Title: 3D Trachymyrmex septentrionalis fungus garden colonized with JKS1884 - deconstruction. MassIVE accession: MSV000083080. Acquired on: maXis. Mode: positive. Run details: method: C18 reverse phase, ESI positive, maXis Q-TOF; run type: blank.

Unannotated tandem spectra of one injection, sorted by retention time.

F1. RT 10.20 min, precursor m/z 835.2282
167.0556:190 223.0637:401 225.0440:246 299.0590:666 300.0593:160 301.0620:153 355.0689:999 356.0689:331 357.0692:198 359.0260:277

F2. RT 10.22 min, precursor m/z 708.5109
439.2034:208 495.2661:999 496.2694:309 551.3275:968 552.3314:366 553.3356:96 607.3896:837 608.3948:341 663.4541:505 664.4584:231

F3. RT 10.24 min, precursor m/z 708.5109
439.2028:222 495.2651:999 496.2701:301 551.3269:967 552.3320:323 607.3899:792 608.3926:299 609.3958:88 663.4548:451 664.4600:211

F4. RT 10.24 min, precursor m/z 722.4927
439.2029:70 495.2651:304 496.2673:97 551.3276:322 552.3309:111 607.3904:230 608.3948:95 663.4531:87 685.4349:999 686.4374:56

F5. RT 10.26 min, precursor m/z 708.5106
439.2028:212 495.2647:999 496.2680:292 551.3282:885 552.3322:366 553.3330:69 607.3906:796 608.3939:296 663.4543:373 664.4570:190

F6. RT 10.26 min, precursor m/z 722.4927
439.2047:60 495.2643:299 496.2676:98 551.3262:251 552.3311:97 607.3903:189 608.3929:75 663.4534:76 685.4337:999 686.4405:60

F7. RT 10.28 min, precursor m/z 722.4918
439.2018:84 495.2658:368 496.2694:163 551.3283:331 552.3297:116 607.3882:209 608.3914:108 663.4512:90 664.4596:57 685.4357:999

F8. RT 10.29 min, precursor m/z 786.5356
122.0966:87 123.0608:68 124.0884:999 125.0880:93 495.2676:256 496.2749:126 551.3242:304 607.3906:198 663.4533:130 664.4512:97

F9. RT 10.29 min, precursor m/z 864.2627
237.0798:999 239.0940:272 299.0634:426 355.0681:860 356.0635:263 357.0699:303 359.0251:637 360.0309:245 373.0818:219 429.0939:252

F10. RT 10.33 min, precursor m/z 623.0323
331.9516:149 393.9668:246 415.9732:192 455.9819:142 475.9911:216 477.9921:263 540.0040:873 558.0181:312 620.7075:612 623.0319:999

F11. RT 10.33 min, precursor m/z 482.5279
310.3507:116 328.3574:999 329.3583:222 356.3865:125 357.3966:67

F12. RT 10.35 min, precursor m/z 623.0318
351.9558:179 393.9747:190 415.9711:217 455.9846:245 475.9926:206 477.9904:370 540.0065:999 558.0146:319 620.7046:860 623.0312:966

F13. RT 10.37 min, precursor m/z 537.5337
281.2943:140 282.2779:999 283.2814:185 299.3041:147

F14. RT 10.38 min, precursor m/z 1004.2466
299.0611:246 355.0681:347 356.0700:237 357.0658:342 359.0284:214 361.0276:186 371.1005:205 373.0905:155 431.0841:156 1004.2479:999

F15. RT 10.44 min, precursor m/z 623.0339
282.2782:199 300.3256:238 393.9693:253 455.9830:221 477.9853:370 540.0052:780 541.0092:176 558.0158:392 620.7072:999 623.0325:898

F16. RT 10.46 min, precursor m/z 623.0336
300.3280:124 393.9702:305 415.9690:134 455.9912:162 475.9960:227 477.9877:295 540.0038:999 558.0133:313 620.7058:967 623.0333:831

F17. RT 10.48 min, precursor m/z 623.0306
300.3286:117 413.9767:203 457.9832:120 475.9907:266 477.9905:411 540.0038:899 541.0070:134 558.0174:352 620.7076:999 623.0324:733

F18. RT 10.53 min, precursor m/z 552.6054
272.2923:121 296.3306:801 297.3365:129 356.3883:877 357.3643:120 357.4040:196 534.5804:116 550.5822:154 550.6252:999 552.6046:959

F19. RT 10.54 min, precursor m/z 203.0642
122.0641:96 128.0007:53 133.9759:100 136.1169:56 151.9864:88 162.1010:73 163.0347:92 176.0826:55 176.1513:63 203.0631:999

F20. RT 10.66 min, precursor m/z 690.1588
167.0573:235 225.0442:223 239.0981:328 357.0688:200 359.0278:308 360.0271:364 361.0247:511 362.0251:449 431.0889:220 690.1602:999

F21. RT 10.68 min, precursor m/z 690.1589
167.0523:380 225.0417:457 239.0935:445 240.0954:384 359.0263:364 360.0257:354 361.0258:795 362.0228:475 432.0850:233 690.1593:999

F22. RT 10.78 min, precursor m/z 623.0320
109.1072:58 300.3262:177 413.9795:71 455.9872:162 475.9882:150 477.9825:202 540.0034:396 558.0167:230 620.7033:999 623.0297:774

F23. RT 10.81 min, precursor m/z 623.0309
282.3149:51 300.3217:135 393.9745:65 415.9727:51 477.9878:155 540.0059:345 540.9918:74 558.0209:175 620.7068:796 623.0306:999

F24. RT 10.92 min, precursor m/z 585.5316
113.1397:44 282.2856:180 283.3123:35 299.2991:65 304.2409:38 327.2218:68 329.3054:66 353.1279:36 583.5081:70 585.5331:999

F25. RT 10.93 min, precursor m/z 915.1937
285.0043:74 301.0631:86 355.0728:74 356.0762:172 357.0297:94 357.0652:183 358.0691:99 373.0952:95 913.1961:930 915.1956:999

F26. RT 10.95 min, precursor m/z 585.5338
144.0784:30 195.0719:24 225.0417:29 282.2757:36 283.2743:30 401.0829:24 429.0246:27 456.0031:31 583.5208:36 585.5347:999

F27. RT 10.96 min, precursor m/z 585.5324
107.0520:27 199.0760:27 267.9477:29 281.3097:33 283.2887:35 323.1512:30 410.4515:31 553.2747:28 582.6370:49 585.5303:999

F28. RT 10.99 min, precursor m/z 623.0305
300.3278:232 393.9638:250 415.9703:242 475.9937:284 477.9900:380 539.9984:975 541.0146:158 558.0175:429 620.7032:999 623.0292:695

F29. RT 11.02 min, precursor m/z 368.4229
111.1200:73 174.9922:57 217.0874:61 299.0620:55 368.4244:999

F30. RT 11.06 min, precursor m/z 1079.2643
300.0627:196 355.0669:526 356.0686:384 357.0751:228 358.0671:201 359.0279:185 372.1027:187 373.0921:217 1077.2703:857 1079.2605:999
